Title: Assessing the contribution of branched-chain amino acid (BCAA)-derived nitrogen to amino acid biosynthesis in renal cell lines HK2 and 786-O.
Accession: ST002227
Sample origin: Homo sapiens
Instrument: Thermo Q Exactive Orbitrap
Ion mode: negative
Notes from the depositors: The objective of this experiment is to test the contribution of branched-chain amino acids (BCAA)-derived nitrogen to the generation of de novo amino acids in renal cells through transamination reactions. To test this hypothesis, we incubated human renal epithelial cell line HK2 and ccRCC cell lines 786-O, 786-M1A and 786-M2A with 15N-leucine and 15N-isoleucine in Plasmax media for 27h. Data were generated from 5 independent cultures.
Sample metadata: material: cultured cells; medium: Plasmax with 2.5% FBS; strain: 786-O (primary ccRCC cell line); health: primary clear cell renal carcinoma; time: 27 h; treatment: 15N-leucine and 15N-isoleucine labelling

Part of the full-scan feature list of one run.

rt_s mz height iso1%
143 115.076 1.3e6 -
146 75.008 1.5e7 -
149 75.008 1.6e7 -
149 101.060 1.4e6 -
154 93.034 2.4e6 -
154 91.022 1.4e6 -
155 115.076 1.6e6 -
155 143.107 1.2e6 -
155 114.936 1.2e6 -
157 237.124 5.5e6 11
158 183.081 4.9e8 10
158 182.075 1.9e7 -
158 367.171 1.5e7 19
158 139.092 1.4e7 7
158 389.153 4.1e6 18
158 353.048 4.1e6 22
158 205.063 2.7e6 10
158 101.060 1.9e6 -
158 184.078 1.7e6 -
158 190.054 1.5e6 -
158 87.045 1.4e6 -
158 283.007 1.4e6 6
158 366.164 1.2e6 -
158 160.043 1.0e6 -
158 121.029 9.1e5 -
158 123.902 8.8e5 -
159 194.048 2.1e6 9
159 133.991 1.8e6 -
159 184.079 1.5e6 -
159 402.192 1.4e6 15
159 176.038 1.2e6 -
160 357.047 2.3e6 12
168 172.957 2.1e6 -
172 281.098 1.1e6 9
172 157.123 9.7e5 -
173 218.103 3.6e7 9
173 437.213 1.1e6 21
174 100.985 1.1e6 -
177 94.980 5.1e6 -
177 87.045 1.2e6 -
178 157.123 9.3e5 -
181 100.985 1.2e6 -
185 89.024 2.0e6 -
185 157.123 9.4e5 -
191 89.024 4.9e6 -
194 94.980 5.5e6 -
198 89.024 6.6e6 4
198 172.957 3.1e6 -
198 93.034 2.2e6 -
199 100.985 1.2e6 -
201 146.965 1.0e6 -
205 112.051 1.2e6 6
208 94.980 5.1e6 -
208 91.022 1.3e6 -
209 164.071 1.0e6 -
213 157.123 9.8e5 -
216 146.965 4.1e6 -
218 164.071 5.9e6 11
218 87.045 1.1e6 -
226 94.980 5.6e6 -
232 128.035 6.5e6 6
235 157.123 9.9e5 -
235 129.032 8.8e5 6
236 146.045 2.0e6 -
236 100.985 1.2e6 -
240 100.985 1.2e6 -
243 93.034 2.2e6 -
250 131.084 6.2e6 7
250 146.045 4.5e6 5
250 130.087 3.5e6 -
254 157.123 1.0e6 -
257 87.045 1.1e6 -
261 91.022 1.4e6 -
261 100.985 1.2e6 -
265 94.980 6.1e6 -
266 87.045 1.1e6 -
278 94.980 5.9e6 0
278 87.045 1.1e6 -
285 91.022 1.3e6 -
285 148.043 1.2e6 5
285 87.045 1.1e6 -
289 94.980 5.8e6 -
298 87.045 1.1e6 -
299 94.980 6.0e6 -
299 91.022 1.3e6 -
301 172.957 4.0e6 -
305 203.082 1.1e7 12
307 157.123 1.0e6 -
312 91.022 1.2e6 -
312 87.045 1.1e6 -
325 115.076 1.4e6 -
326 87.045 1.1e6 -
328 100.985 1.2e6 -
328 169.849 9.6e5 -
333 169.849 1.1e6 -
335 94.980 5.7e6 -
335 91.022 1.2e6 -
337 93.034 2.1e6 -
337 115.076 1.4e6 -
338 135.029 8.7e5 -
339 87.045 1.1e6 -
346 116.071 3.9e6 5
346 123.902 1.7e6 1
346 157.123 1.0e6 -
349 87.045 1.1e6 -
349 100.985 1.1e6 -
351 124.121 7.3e6 5
351 134.894 1.3e6 -
353 157.123 1.0e6 -
358 134.894 2.7e6 -
358 171.831 1.9e6 -
359 169.833 4.1e6 -
359 167.836 3.2e6 -
359 87.045 1.1e6 -
361 96.969 5.9e6 -
363 101.060 1.3e6 -
363 135.029 1.2e6 -
364 92.928 1.1e6 -
366 132.867 7.6e6 -
366 136.862 2.3e6 -
366 87.045 1.0e6 -
366 94.925 8.8e5 -
368 115.076 1.3e6 -
371 134.865 7.0e6 -
371 136.891 1.3e6 -
371 157.123 9.0e5 -
376 114.056 9.1e6 -
377 115.053 1.0e6 -
378 96.969 1.2e7 -
378 134.894 3.9e6 -
381 237.124 3.6e6 -
383 134.894 3.5e6 -
387 115.076 1.1e6 -
388 98.966 5.8e6 2
388 273.100 9.7e5 15
389 111.020 1.0e6 -
391 208.934 2.8e7 0
391 94.925 4.3e6 -
391 209.933 2.8e6 11
391 135.029 1.8e6 -
392 96.969 1.5e7 -
392 286.911 7.0e6 -
392 288.908 2.9e6 -
392 172.957 2.0e6 -
392 287.910 1.1e6 9
393 336.897 1.2e6 26
394 92.928 7.5e6 -
394 94.925 5.2e6 -
394 93.034 1.3e6 -
396 232.924 2.4e6 -
396 246.056 9.1e5 -
397 312.907 2.9e6 -
397 314.904 1.2e6 -
398 134.894 2.3e6 -
402 98.966 6.0e6 -
402 114.056 1.1e6 -
403 330.918 3.0e6 24
406 252.941 1.1e6 -
407 134.894 1.9e6 -
409 258.920 9.1e5 -
410 198.953 1.5e6 -
410 146.082 9.6e5 -
412 98.966 6.0e6 -
421 96.969 1.7e7 1
423 92.928 6.7e6 -
424 196.074 5.5e6 7
424 146.082 3.9e6 6
424 134.894 2.4e6 -
425 391.025 1.6e6 -
425 87.045 8.7e5 -
426 208.934 2.3e7 0
426 288.048 2.2e7 10
426 111.020 1.5e7 5
426 215.032 6.1e6 8
426 112.017 4.4e6 5
426 288.908 2.6e6 -
426 209.933 2.6e6 9
426 243.061 2.2e6 10
428 287.051 8.2e7 7
429 91.022 1.1e6 -
430 135.029 1.2e6 5
431 134.894 3.6e6 -
431 101.060 1.3e6 -
433 167.836 3.6e6 -
433 143.107 1.1e6 -
433 101.024 1.0e6 -
434 180.066 3.1e6 11
435 169.833 5.3e6 -
435 171.831 2.5e6 -
435 115.076 1.6e6 -
435 157.123 1.2e6 -
436 134.894 3.0e6 -
436 222.097 1.5e6 9
438 87.045 1.2e6 -
442 91.022 1.3e6 -
442 123.902 1.0e6 -
443 93.034 2.2e6 -
444 157.123 1.1e6 -
445 134.894 2.0e6 -
448 167.020 9.3e6 6
